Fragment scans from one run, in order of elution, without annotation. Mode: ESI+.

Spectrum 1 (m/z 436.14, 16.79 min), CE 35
```
217.04,"7"
307.10,"4"
346.11,"100"
```

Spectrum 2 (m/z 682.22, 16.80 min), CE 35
```
324.90,"62"
340.03,"57"
411.91,"20"
501.71,"74"
519.30,"49"
520.03,"100"
560.39,"21"
632.54,"29"
663.31,"31"
663.98,"25"
```

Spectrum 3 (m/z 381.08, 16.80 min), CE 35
```
200.96,"11"
218.83,"12"
234.08,"15"
250.96,"100"
252.10,"58"
274.98,"9"
289.01,"15"
291.02,"23"
337.07,"17"
362.90,"37"
```

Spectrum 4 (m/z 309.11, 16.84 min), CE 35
```
180.03,"10"
217.00,"100"
```

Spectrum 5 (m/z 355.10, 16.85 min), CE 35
```
176.78,"9"
177.98,"76"
179.01,"100"
193.98,"18"
266.12,"13"
267.76,"11"
311.31,"7"
312.02,"13"
332.32,"9"
335.95,"10"
```

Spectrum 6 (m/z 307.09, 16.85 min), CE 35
```
129.98,"6"
178.00,"10"
217.00,"100"
288.97,"7"
```

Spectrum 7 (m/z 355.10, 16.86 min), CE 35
```
177.98,"100"
179.89,"82"
229.08,"3"
267.16,"3"
269.89,"2"
311.17,"4"
315.24,"5"
321.18,"5"
337.02,"3"
339.12,"8"
```

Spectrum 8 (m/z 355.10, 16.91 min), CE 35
```
159.91,"3"
177.93,"100"
264.91,"3"
313.11,"5"
330.96,"3"
```

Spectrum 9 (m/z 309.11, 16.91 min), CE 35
```
179.94,"10"
216.99,"100"
```

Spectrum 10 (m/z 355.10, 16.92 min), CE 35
```
177.90,"100"
178.92,"77"
194.10,"20"
265.93,"15"
298.06,"5"
314.06,"9"
328.29,"6"
331.57,"8"
335.92,"10"
337.95,"14"
```

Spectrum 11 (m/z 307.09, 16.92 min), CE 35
```
129.91,"6"
177.98,"11"
216.96,"100"
288.95,"5"
```

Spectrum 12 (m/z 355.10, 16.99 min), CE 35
```
177.93,"100"
265.01,"4"
313.21,"4"
330.80,"3"
```

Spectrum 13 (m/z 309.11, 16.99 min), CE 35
```
179.94,"11"
217.07,"100"
290.93,"3"
```

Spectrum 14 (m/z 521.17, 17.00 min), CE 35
```
177.93,"100"
178.94,"96"
193.82,"9"
358.98,"13"
359.97,"9"
376.80,"8"
386.92,"20"
391.93,"10"
422.99,"13"
503.41,"10"
```

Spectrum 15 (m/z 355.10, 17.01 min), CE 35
```
177.96,"55"
179.00,"100"
194.00,"13"
269.08,"10"
310.95,"11"
313.54,"12"
319.98,"8"
336.01,"16"
337.64,"11"
338.29,"18"
```

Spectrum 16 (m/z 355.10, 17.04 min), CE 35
```
159.92,"5"
177.92,"100"
264.97,"8"
313.17,"5"
331.21,"3"
```

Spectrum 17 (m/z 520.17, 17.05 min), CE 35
```
159.94,"9"
177.91,"100"
178.96,"63"
270.24,"11"
283.16,"7"
341.06,"24"
344.01,"7"
358.90,"8"
431.03,"9"
503.22,"7"
```

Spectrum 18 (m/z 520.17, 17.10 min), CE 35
```
178.02,"88"
179.05,"100"
293.86,"16"
310.22,"14"
342.99,"12"
383.02,"12"
385.35,"27"
431.24,"17"
475.28,"12"
477.02,"11"
```

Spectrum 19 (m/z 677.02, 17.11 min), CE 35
```
206.85,"19"
321.04,"22"
479.56,"31"
497.96,"39"
514.85,"20"
542.94,"100"
630.95,"61"
657.66,"19"
```

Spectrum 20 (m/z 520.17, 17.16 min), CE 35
```
159.93,"3"
177.93,"100"
401.00,"3"
```

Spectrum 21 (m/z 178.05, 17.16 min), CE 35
```
87.75,"100"
113.93,"6"
159.98,"31"
```

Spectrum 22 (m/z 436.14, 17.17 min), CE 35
```
217.09,"6"
307.03,"3"
346.09,"100"
```

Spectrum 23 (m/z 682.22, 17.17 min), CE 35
```
271.09,"11"
289.08,"12"
318.00,"14"
324.99,"89"
339.71,"20"
501.93,"87"
519.73,"100"
520.36,"46"
595.54,"26"
663.84,"65"
```

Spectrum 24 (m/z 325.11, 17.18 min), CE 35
```
162.92,"3"
212.04,"4"
253.05,"3"
258.84,"4"
268.11,"100"
269.17,"19"
270.97,"7"
288.35,"5"
289.02,"18"
307.02,"3"
```

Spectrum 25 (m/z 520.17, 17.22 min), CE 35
```
159.93,"3"
177.91,"100"
445.08,"2"
503.31,"2"
```

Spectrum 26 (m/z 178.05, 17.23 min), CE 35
```
87.80,"100"
113.84,"5"
159.87,"31"
```

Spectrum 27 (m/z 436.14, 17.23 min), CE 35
```
217.09,"6"
306.99,"4"
346.09,"100"
```

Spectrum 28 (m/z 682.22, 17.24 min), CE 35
```
288.88,"26"
324.73,"39"
339.80,"21"
462.01,"9"
489.99,"18"
501.79,"45"
519.96,"100"
544.03,"18"
553.10,"17"
591.44,"12"
```

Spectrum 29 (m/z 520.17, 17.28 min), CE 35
```
177.99,"100"
233.18,"3"
267.11,"4"
325.41,"5"
357.51,"5"
397.98,"2"
502.23,"7"
```

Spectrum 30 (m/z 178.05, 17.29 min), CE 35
```
87.83,"100"
113.89,"6"
131.91,"2"
159.91,"31"
```

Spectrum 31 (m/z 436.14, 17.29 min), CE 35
```
217.01,"5"
307.07,"4"
346.07,"100"
```

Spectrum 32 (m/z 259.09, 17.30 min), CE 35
```
129.89,"100"
```

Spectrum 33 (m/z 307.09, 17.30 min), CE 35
```
130.00,"4"
177.93,"9"
217.00,"100"
288.95,"2"
```

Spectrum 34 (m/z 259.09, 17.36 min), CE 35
```
129.87,"100"
```

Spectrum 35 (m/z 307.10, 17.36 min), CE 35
```
129.99,"4"
178.02,"9"
216.96,"100"
```

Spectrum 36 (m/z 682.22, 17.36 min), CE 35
```
324.89,"27"
339.40,"27"
432.97,"14"
460.12,"10"
486.71,"11"
501.95,"25"
519.89,"100"
617.93,"12"
621.75,"19"
663.87,"51"
```

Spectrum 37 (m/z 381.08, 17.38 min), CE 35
```
200.95,"3"
215.92,"6"
218.98,"5"
233.86,"17"
235.00,"9"
250.95,"100"
252.09,"58"
290.88,"4"
306.13,"3"
363.09,"3"
```

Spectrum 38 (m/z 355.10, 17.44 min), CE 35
```
159.94,"3"
178.01,"100"
265.05,"12"
267.05,"2"
313.17,"9"
314.31,"2"
331.07,"4"
337.00,"2"
```

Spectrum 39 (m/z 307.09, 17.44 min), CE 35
```
129.98,"3"
178.01,"9"
216.98,"100"
```

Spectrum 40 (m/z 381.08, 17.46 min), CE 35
```
200.88,"4"
217.06,"3"
219.03,"3"
233.89,"14"
234.98,"11"
251.00,"100"
252.08,"77"
291.11,"5"
306.17,"5"
363.18,"5"
```

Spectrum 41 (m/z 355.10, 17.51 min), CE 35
```
107.92,"3"
114.00,"3"
160.05,"2"
177.99,"100"
265.10,"15"
268.02,"5"
308.87,"4"
313.23,"8"
314.15,"3"
331.01,"5"
```

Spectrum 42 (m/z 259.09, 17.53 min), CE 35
```
129.87,"84"
130.90,"100"
147.00,"3"
214.15,"4"
232.13,"3"
242.05,"11"
```

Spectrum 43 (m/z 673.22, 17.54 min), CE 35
```
292.15,"34"
422.99,"14"
459.19,"23"
511.01,"60"
542.48,"76"
544.00,"87"
574.82,"70"
632.55,"100"
```

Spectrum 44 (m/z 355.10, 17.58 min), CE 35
```
107.95,"5"
178.01,"100"
264.98,"19"
267.17,"5"
268.08,"4"
309.02,"8"
313.19,"10"
314.23,"3"
331.20,"5"
337.23,"4"
```

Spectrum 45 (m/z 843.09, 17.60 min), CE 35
```
663.97,"100"
798.14,"84"
```

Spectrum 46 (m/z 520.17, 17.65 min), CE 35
```
178.01,"100"
281.05,"4"
339.73,"11"
356.75,"4"
376.87,"4"
415.40,"3"
431.60,"5"
470.81,"3"
501.60,"8"
502.41,"4"
```

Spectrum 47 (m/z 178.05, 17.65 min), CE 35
```
87.81,"100"
113.92,"5"
131.96,"2"
159.93,"30"
```

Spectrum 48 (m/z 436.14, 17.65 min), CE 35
```
217.03,"5"
307.11,"4"
346.10,"100"
```

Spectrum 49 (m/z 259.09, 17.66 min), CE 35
```
129.88,"94"
131.01,"100"
232.08,"3"
241.96,"7"
```

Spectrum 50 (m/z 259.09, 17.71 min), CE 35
```
129.86,"100"
```

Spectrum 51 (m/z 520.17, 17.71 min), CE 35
```
177.95,"100"
277.73,"4"
296.25,"4"
455.17,"3"
501.87,"2"
503.41,"3"
```

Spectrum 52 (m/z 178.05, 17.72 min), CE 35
```
87.82,"100"
113.92,"6"
159.89,"28"
```

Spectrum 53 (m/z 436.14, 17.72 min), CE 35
```
217.03,"6"
307.01,"4"
346.10,"100"
```

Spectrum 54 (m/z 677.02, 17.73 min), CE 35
```
436.86,"74"
456.00,"44"
498.26,"41"
499.09,"36"
500.07,"44"
516.29,"70"
535.27,"47"
547.93,"30"
578.47,"100"
630.88,"49"
```

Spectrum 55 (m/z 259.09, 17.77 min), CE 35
```
129.87,"100"
```

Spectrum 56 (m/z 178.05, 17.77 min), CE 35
```
87.81,"100"
113.86,"6"
159.89,"29"
```

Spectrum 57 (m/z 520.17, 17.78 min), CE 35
```
160.14,"4"
177.88,"100"
275.91,"3"
349.58,"4"
373.18,"2"
445.14,"2"
```

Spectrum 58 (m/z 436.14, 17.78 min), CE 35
```
217.09,"6"
307.04,"4"
346.05,"100"
```

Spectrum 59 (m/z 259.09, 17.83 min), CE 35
```
129.91,"100"
```

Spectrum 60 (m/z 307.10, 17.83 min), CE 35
```
129.97,"3"
177.99,"11"
217.00,"100"
```

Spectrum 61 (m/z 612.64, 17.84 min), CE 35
```
432.75,"33"
434.07,"18"
435.24,"100"
435.94,"22"
481.29,"49"
483.19,"83"
484.15,"22"
507.08,"57"
509.95,"87"
514.96,"22"
```

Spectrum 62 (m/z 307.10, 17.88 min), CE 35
```
129.99,"4"
177.99,"11"
216.98,"100"
```

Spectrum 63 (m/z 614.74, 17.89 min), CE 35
```
334.29,"47"
434.28,"49"
437.87,"42"
443.51,"40"
485.24,"59"
486.06,"45"
524.15,"100"
568.06,"61"
587.26,"34"
596.12,"55"
```

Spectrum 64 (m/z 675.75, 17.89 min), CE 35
```
333.04,"94"
498.02,"100"
499.07,"36"
512.82,"69"
610.95,"82"
631.58,"95"
657.01,"63"
```

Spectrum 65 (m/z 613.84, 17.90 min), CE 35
```
272.27,"18"
405.94,"33"
434.16,"21"
436.13,"21"
436.81,"21"
483.11,"24"
484.15,"100"
484.89,"57"
567.92,"47"
569.14,"24"
```

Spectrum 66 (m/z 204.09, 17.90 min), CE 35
```
59.80,"10"
95.89,"16"
113.92,"51"
125.89,"43"
137.97,"20"
143.89,"11"
144.89,"8"
155.91,"25"
167.89,"100"
185.96,"60"
```

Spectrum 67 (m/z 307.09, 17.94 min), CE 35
```
129.99,"4"
177.95,"12"
216.95,"100"
```

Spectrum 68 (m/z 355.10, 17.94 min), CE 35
```
107.86,"4"
159.93,"4"
178.00,"100"
264.40,"6"
265.03,"15"
268.09,"4"
308.93,"12"
313.12,"14"
314.10,"4"
331.06,"6"
```

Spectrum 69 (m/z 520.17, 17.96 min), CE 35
```
177.91,"100"
179.08,"24"
199.06,"7"
344.28,"26"
391.99,"21"
423.05,"17"
447.13,"8"
475.45,"11"
502.84,"26"
503.75,"16"
```

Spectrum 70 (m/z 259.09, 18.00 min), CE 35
```
129.90,"97"
130.87,"100"
242.14,"4"
```

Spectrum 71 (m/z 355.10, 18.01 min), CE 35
```
107.86,"5"
177.99,"100"
265.02,"23"
266.98,"2"
268.04,"6"
308.91,"7"
313.20,"14"
314.29,"3"
331.11,"6"
337.17,"4"
```

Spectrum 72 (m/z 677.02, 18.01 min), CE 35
```
225.02,"34"
427.38,"83"
515.02,"72"
527.71,"44"
547.77,"37"
578.94,"37"
589.33,"50"
596.95,"100"
656.30,"44"
```

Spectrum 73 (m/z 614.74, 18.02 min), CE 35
```
336.42,"71"
355.09,"100"
409.52,"55"
434.30,"53"
437.04,"65"
438.25,"61"
471.11,"48"
568.41,"60"
595.99,"85"
604.38,"63"
```

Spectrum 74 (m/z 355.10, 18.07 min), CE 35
```
107.84,"5"
113.81,"4"
177.99,"100"
265.06,"23"
268.01,"4"
308.84,"7"
313.25,"10"
314.35,"5"
331.14,"7"
336.68,"5"
```

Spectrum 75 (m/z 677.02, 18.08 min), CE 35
```
310.25,"18"
505.44,"100"
515.32,"56"
546.79,"38"
585.65,"47"
615.35,"47"
627.31,"42"
656.79,"36"
```

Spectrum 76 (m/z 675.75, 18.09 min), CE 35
```
332.15,"49"
471.78,"12"
497.95,"13"
584.96,"100"
586.15,"21"
628.68,"17"
657.06,"25"
659.89,"17"
```

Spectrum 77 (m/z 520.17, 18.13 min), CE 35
```
177.90,"100"
253.38,"3"
325.11,"3"
339.81,"5"
381.13,"3"
387.08,"3"
390.30,"4"
391.06,"14"
502.24,"7"
504.22,"3"
```

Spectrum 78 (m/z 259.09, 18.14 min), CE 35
```
129.90,"100"
130.89,"94"
242.00,"5"
```

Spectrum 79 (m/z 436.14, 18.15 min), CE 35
```
217.01,"6"
307.03,"4"
346.08,"100"
```

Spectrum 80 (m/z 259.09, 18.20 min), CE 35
```
129.90,"100"
```

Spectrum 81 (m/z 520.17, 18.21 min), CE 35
```
177.93,"100"
182.15,"8"
264.29,"3"
307.37,"5"
337.38,"3"
357.59,"3"
389.96,"2"
391.04,"7"
430.41,"7"
496.81,"4"
```

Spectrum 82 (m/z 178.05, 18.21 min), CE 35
```
87.83,"100"
113.87,"5"
159.91,"29"
```

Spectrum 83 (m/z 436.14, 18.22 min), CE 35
```
217.00,"7"
306.98,"4"
346.12,"100"
```

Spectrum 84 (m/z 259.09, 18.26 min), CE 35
```
129.87,"100"
```

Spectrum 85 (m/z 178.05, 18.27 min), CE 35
```
87.79,"100"
113.82,"5"
159.89,"30"
```

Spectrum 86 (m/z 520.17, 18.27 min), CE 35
```
160.06,"2"
177.98,"100"
318.94,"4"
330.17,"5"
386.28,"3"
445.80,"3"
```

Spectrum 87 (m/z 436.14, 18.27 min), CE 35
```
216.99,"6"
307.07,"4"
346.09,"100"
```

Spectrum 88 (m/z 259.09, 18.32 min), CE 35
```
129.87,"100"
```

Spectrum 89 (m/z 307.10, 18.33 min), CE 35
```
129.99,"5"
178.00,"11"
216.99,"100"
```

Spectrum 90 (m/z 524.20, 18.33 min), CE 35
```
164.90,"17"
181.95,"100"
361.67,"3"
394.89,"5"
```

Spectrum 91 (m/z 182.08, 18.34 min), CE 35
```
135.94,"26"
164.89,"100"
```

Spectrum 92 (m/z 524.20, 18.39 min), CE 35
```
164.99,"14"
182.02,"100"
343.95,"3"
395.05,"3"
```

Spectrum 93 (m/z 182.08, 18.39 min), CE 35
```
135.93,"26"
164.90,"100"
```

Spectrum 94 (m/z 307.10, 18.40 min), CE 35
```
130.02,"5"
178.04,"12"
216.99,"100"
```

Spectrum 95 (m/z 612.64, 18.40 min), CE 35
```
354.99,"35"
356.48,"34"
371.07,"44"
391.34,"41"
422.13,"22"
434.30,"100"
435.12,"39"
479.29,"27"
593.64,"18"
595.44,"66"
```

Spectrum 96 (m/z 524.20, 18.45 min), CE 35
```
165.00,"20"
181.93,"100"
343.96,"3"
361.68,"3"
394.99,"2"
```

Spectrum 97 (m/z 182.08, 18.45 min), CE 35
```
135.93,"26"
164.91,"100"
```

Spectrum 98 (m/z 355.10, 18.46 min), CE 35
```
177.90,"100"
264.89,"17"
267.05,"7"
268.14,"5"
308.97,"11"
313.14,"18"
314.08,"4"
326.94,"3"
331.27,"4"
337.04,"4"
```

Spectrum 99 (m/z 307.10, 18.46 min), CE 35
```
130.01,"6"
177.94,"12"
216.98,"100"
```

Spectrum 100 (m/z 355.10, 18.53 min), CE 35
```
178.00,"100"
264.88,"9"
267.04,"3"
308.86,"3"
313.22,"15"
314.36,"4"
327.04,"2"
330.94,"12"
332.07,"3"
337.32,"3"
```

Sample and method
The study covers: Daucus carota, Capsicum annuum, Malus pumila, Brassica oleracea var. italica
MS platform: LTQ-FT (Thermo Fisher Scientific)
Run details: tissue: peeled bulb; isolate: KDRI2022_SE62_KP012; organism: Allium cepa
Data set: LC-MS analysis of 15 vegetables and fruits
